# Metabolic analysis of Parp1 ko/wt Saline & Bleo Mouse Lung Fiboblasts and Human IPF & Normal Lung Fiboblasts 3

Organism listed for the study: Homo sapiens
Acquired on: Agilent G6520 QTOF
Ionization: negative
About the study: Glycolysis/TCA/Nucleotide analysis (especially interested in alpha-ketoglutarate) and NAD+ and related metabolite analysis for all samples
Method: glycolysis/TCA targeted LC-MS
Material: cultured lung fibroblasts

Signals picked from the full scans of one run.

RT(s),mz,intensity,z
702,486.971,8.5e2,-
703,562.892,1.4e3,-
703,396.897,1.4e3,-
703,210.953,9.6e2,-
704,584.941,2.6e3,1
704,422.938,2.2e3,-
704,285.102,2.0e3,-
704,642.898,1.2e3,-
704,1058.041,1.2e3,-
704,362.900,9.5e2,-
704,1058.293,9.3e2,-
704,263.051,9.0e2,-
705,460.935,1.1e3,-
705,610.898,9.1e2,-
706,420.938,3.3e3,-
706,1031.011,1.3e3,-
706,258.929,1.3e3,-
706,378.932,9.6e2,-
706,299.003,8.7e2,-
706,301.094,8.5e2,-
707,504.944,2.0e3,-
707,328.985,1.1e3,-
707,724.891,1.0e3,-
707,445.989,9.5e2,-
707,222.935,8.5e2,-
707,462.932,7.6e2,-
708,668.858,1.2e3,-
708,890.868,8.3e2,-
708,349.032,8.2e2,-
709,335.033,1.9e3,-
709,143.106,1.1e3,-
709,192.069,8.0e2,-
710,610.975,1.6e3,-
710,478.895,1.3e3,-
710,692.955,1.3e3,-
710,581.037,9.9e2,-
710,702.851,9.4e2,-
710,830.915,8.7e2,-
710,146.046,8.3e2,-
710,235.180,7.9e2,-
710,810.865,7.4e2,-
711,417.034,2.3e3,-
711,267.026,1.6e3,-
711,726.885,1.2e3,-
711,774.931,8.9e2,-
711,527.988,8.8e2,-
712,668.939,1.6e3,-
712,750.922,1.3e3,-
712,499.037,1.3e3,-
712,528.899,1.1e3,-
712,728.985,8.2e2,-
712,890.858,7.8e2,-
712,566.891,7.4e2,-
713,241.216,1.5e3,-
713,560.898,1.2e3,-
713,227.201,1.0e3,-
713,307.027,1.0e3,-
714,528.982,2.7e3,-
714,143.021,2.4e3,-
714,389.028,1.2e3,-
714,808.876,1.0e3,-
714,634.947,1.0e3,-
714,249.036,8.0e2,-
714,914.896,7.6e2,-
715,470.030,2.7e3,-
715,586.939,2.0e3,-
715,526.902,1.6e3,-
715,856.961,1.5e3,-
715,200.972,1.3e3,-
715,296.925,1.1e3,-
715,388.942,8.8e2,-
715,389.110,7.6e2,-
716,820.999,1.3e3,-
716,296.930,9.9e2,-
717,504.953,2.1e3,-
717,610.985,1.7e3,-
717,171.137,1.2e3,-
717,444.899,1.1e3,-
717,235.179,1.0e3,-
718,772.967,1.8e3,-
718,832.907,9.5e2,-
718,890.877,8.6e2,-
718,537.014,7.8e2,-
719,307.114,1.4e3,-
719,115.076,1.3e3,-
719,455.008,1.1e3,-
719,471.028,8.8e2,-
720,797.011,2.2e3,-
720,422.940,1.8e3,-
720,363.983,1.4e3,-
720,591.018,1.0e3,-
720,387.199,7.8e2,-
720,648.892,7.3e2,-
721,748.930,1.5e3,-
721,590.939,9.7e2,-
721,566.982,8.8e2,-
721,553.029,8.5e2,-
721,994.912,8.1e2,-
721,121.030,8.1e2,-
721,346.018,7.8e2,-
722,807.988,2.5e3,-
722,692.966,1.9e3,-
722,984.002,1.4e3,-
722,750.914,1.4e3,-
722,960.979,1.1e3,-
722,581.957,1.1e3,-
722,939.993,1.0e3,-
722,610.896,9.8e2,-
722,1176.233,9.7e2,-
722,337.233,9.0e2,-
722,145.059,7.2e2,-
723,502.940,3.2e3,-
723,738.993,2.0e3,-
723,445.986,1.3e3,-
723,177.039,1.0e3,-
723,936.945,9.8e2,-
723,609.984,9.8e2,-
723,938.938,9.6e2,-
724,586.945,1.7e3,-
724,208.070,1.1e3,-
725,724.903,8.8e2,-
726,282.974,2.7e3,-
726,340.933,2.2e3,-
726,666.942,2.0e3,-
726,820.987,1.3e3,-
726,404.970,1.1e3,-
727,666.933,2.3e3,-
727,117.975,1.0e3,-
727,471.035,8.1e2,-
727,788.541,8.0e2,-
728,552.032,2.2e3,1
729,198.975,3.2e3,-
729,225.097,1.5e3,-
729,246.981,1.5e3,-
729,527.988,1.2e3,-
729,552.945,1.2e3,-
729,634.943,1.0e3,-
730,484.977,1.9e3,-
730,1080.005,7.5e2,-
731,550.946,2.6e3,-
731,224.023,1.9e3,-
731,422.933,1.7e3,-
731,748.933,1.2e3,-
731,902.987,1.1e3,-
731,422.985,9.8e2,-
731,291.007,9.2e2,-
731,693.979,7.3e2,-
732,574.990,2.9e3,-
732,455.011,1.2e3,-
732,716.941,1.0e3,-
733,656.991,2.6e3,-
733,610.969,1.5e3,-
733,750.915,1.1e3,-
733,552.940,9.6e2,-
733,696.982,8.3e2,-
734,386.941,2.6e3,-
734,176.044,1.9e3,-
734,610.983,1.8e3,-
734,470.941,1.1e3,-
734,307.025,1.1e3,-
734,960.960,9.6e2,-
734,378.926,9.0e2,-
734,508.932,7.6e2,-
735,468.944,2.4e3,-
735,127.001,2.4e3,-
735,967.995,1.1e3,-
735,610.898,1.0e3,-
735,914.916,7.8e2,-
735,693.966,7.7e2,-
735,269.247,7.4e2,-
736,820.988,1.4e3,-
737,363.065,1.5e3,-
737,340.987,1.4e3,-
737,591.013,8.3e2,-
738,666.942,1.8e3,-
738,614.982,1.1e3,-
738,239.106,1.0e3,-
738,878.941,1.0e3,-
738,854.941,9.3e2,-
738,648.893,8.5e2,-
739,402.974,2.5e3,-
739,1031.017,1.2e3,-
739,716.034,9.6e2,-
740,427.016,3.4e3,1
740,322.967,1.4e3,-
740,284.267,1.1e3,-
740,283.067,9.1e2,-
740,832.904,8.6e2,-
740,696.985,8.5e2,-
741,255.106,9.9e2,-
742,608.903,1.4e3,-
742,373.007,1.2e3,-
742,388.940,1.1e3,-
742,785.966,9.0e2,-
743,296.926,1.3e3,-
743,217.118,1.2e3,-
743,462.926,7.5e2,-
744,1062.017,2.3e3,1
744,239.101,9.7e2,-
744,581.953,8.1e2,-
744,614.975,7.7e2,-
744,298.921,7.7e2,-
744,754.928,7.7e2,-
744,978.964,7.6e2,-
744,566.892,7.3e2,-
745,263.012,2.8e3,-
745,492.988,2.8e3,-
745,672.940,9.1e2,-
745,610.906,9.0e2,-
746,509.019,2.3e3,-
746,634.031,1.1e3,-
746,340.991,1.0e3,-
746,460.940,8.0e2,-
747,173.104,1.8e3,-
747,362.896,1.2e3,-
747,532.980,1.0e3,-
747,422.987,1.0e3,-
747,239.103,7.6e2,-
748,179.055,1.3e3,-
748,797.032,1.0e3,-
748,634.937,8.9e2,-
748,772.900,8.5e2,-
748,130.089,7.7e2,-
749,422.935,1.4e3,-
750,193.053,2.6e3,-
750,257.047,1.2e3,-
750,298.924,9.1e2,-
751,856.957,1.2e3,-
751,271.089,8.9e2,-
751,306.936,8.3e2,-
751,238.968,7.5e2,-
752,261.061,1.3e3,-
752,508.937,9.8e2,-
752,444.896,9.0e2,-
753,261.058,1.4e3,-
753,738.982,1.2e3,-
753,772.988,1.1e3,-
754,263.054,1.7e3,-
754,896.009,1.1e3,-
754,192.068,9.5e2,-
754,774.918,9.2e2,-
754,131.081,7.4e2,-
755,320.971,3.0e3,-
755,247.039,2.2e3,-
755,533.090,1.2e3,-
755,253.216,8.5e2,-
755,470.945,8.3e2,-
756,469.091,3.4e3,-
756,1176.229,8.8e2,-
756,591.009,8.3e2,-
757,263.049,1.6e3,-
757,346.016,7.5e2,-
758,484.978,1.5e3,-
758,526.902,1.4e3,-
758,468.108,1.2e3,-
758,666.943,1.0e3,-
760,968.000,1.1e3,-
761,714.946,1.1e3,-
761,257.049,1.1e3,-
762,552.943,9.2e2,-
762,738.994,9.0e2,-
762,982.309,7.5e2,-
762,668.857,7.3e2,-
763,856.970,1.1e3,-
764,171.100,8.3e2,-
764,610.980,7.6e2,-
765,192.985,9.9e2,-
765,486.977,7.8e2,-
765,344.931,7.7e2,-
766,263.052,1.8e3,-
766,283.041,8.5e2,-
766,258.927,7.6e2,-
767,302.999,7.6e2,-
768,241.216,1.8e3,-
768,608.986,1.4e3,-
769,364.894,8.5e2,-
770,307.081,1.2e3,-
770,171.022,1.1e3,-
770,121.032,9.4e2,-
770,460.929,7.7e2,-
771,157.122,1.9e3,-
771,280.895,9.1e2,-
772,328.983,2.7e3,-
772,304.939,1.8e3,-
772,362.901,7.6e2,-
773,246.980,2.8e3,-
773,340.988,1.2e3,-
773,590.941,9.4e2,-
773,306.938,8.3e2,-
773,426.935,7.4e2,-
774,484.981,1.1e3,-
775,282.977,1.1e3,-
776,896.016,1.4e3,-
777,444.901,9.4e2,-
777,614.982,7.7e2,-
777,391.068,7.6e2,-
777,299.007,7.5e2,-
778,508.939,9.8e2,-
778,258.984,7.3e2,-
779,526.982,1.6e3,-
780,327.044,3.0e3,-
780,222.936,1.6e3,-
780,409.047,1.3e3,-
781,256.235,1.7e3,-
781,632.946,7.7e2,-
782,303.001,1.9e3,-
782,419.063,1.6e3,-
782,152.937,1.0e3,-
782,298.922,8.1e2,-
783,171.012,1.2e3,-
783,121.030,8.8e2,-
783,467.010,7.6e2,-
784,198.973,1.7e3,-
784,420.935,1.1e3,-
784,491.054,7.2e2,-
785,261.059,1.2e3,-
785,154.942,1.0e3,-
786,469.094,2.8e3,1
786,179.055,2.0e3,-
787,299.003,7.8e2,-
788,446.976,9.3e2,-
788,856.978,7.8e2,-
790,378.103,1.3e3,-
790,286.059,1.3e3,-
790,363.066,8.4e2,-
790,422.933,8.4e2,-
792,402.976,1.4e3,-
792,388.030,1.1e3,-
792,227.201,1.0e3,-
792,196.056,8.8e2,-
792,257.045,8.7e2,-
793,249.033,1.0e3,-
793,296.925,9.4e2,-
793,322.969,7.9e2,-
794,171.136,1.3e3,-
794,983.991,1.1e3,-
795,959.979,1.4e3,-
795,307.060,1.0e3,-
796,437.073,2.4e3,1
796,436.077,7.3e2,-
797,198.974,1.4e3,-
797,420.937,8.4e2,-
798,444.896,7.9e2,-
799,390.100,1.8e3,-
799,296.927,8.3e2,-
800,263.021,1.4e3,-
801,362.898,1.1e3,-
801,366.057,9.7e2,-
802,173.105,1.1e3,-
804,304.938,1.6e3,-
804,984.006,1.5e3,-
804,1080.007,7.2e2,-
805,263.016,1.6e3,-
805,143.106,1.4e3,-
805,312.963,8.9e2,-
806,347.024,2.0e3,-
806,361.007,9.3e2,-
806,338.937,7.3e2,-
807,83.014,1.1e3,-
808,145.013,3.0e3,-
809,147.029,2.1e3,-
809,337.011,1.9e3,-
809,253.007,8.5e2,-
810,85.029,2.7e3,-
810,156.966,1.2e3,-
810,73.029,9.6e2,-
810,71.013,9.4e2,-
810,286.969,8.5e2,-
811,232.984,2.2e3,-
811,233.023,1.6e3,-
811,257.031,1.4e3,-
811,102.019,1.4e3,-
811,258.848,8.3e2,-
812,255.010,1.9e3,-
812,84.993,7.4e2,-
813,197.006,9.5e2,-
813,124.987,9.3e2,-
813,129.089,8.5e2,-
814,174.014,2.5e3,-
814,234.982,1.1e3,-
814,101.023,1.0e3,-
814,261.060,1.0e3,-
815,959.993,2.8e3,-
815,1042.038,1.6e3,-
815,939.994,9.8e2,-
815,286.975,9.2e2,-
815,581.955,8.2e2,-
815,728.996,7.4e2,-
816,204.971,9.6e2,-
816,276.943,7.4e2,-
816,254.956,7.3e2,-
819,273.038,2.5e3,-
820,263.011,1.1e3,-
820,299.003,7.9e2,-
821,382.052,1.8e3,-
821,258.986,9.4e2,-
821,116.034,8.7e2,-
821,346.073,7.4e2,-
822,174.019,1.1e3,-
823,285.104,9.6e2,-
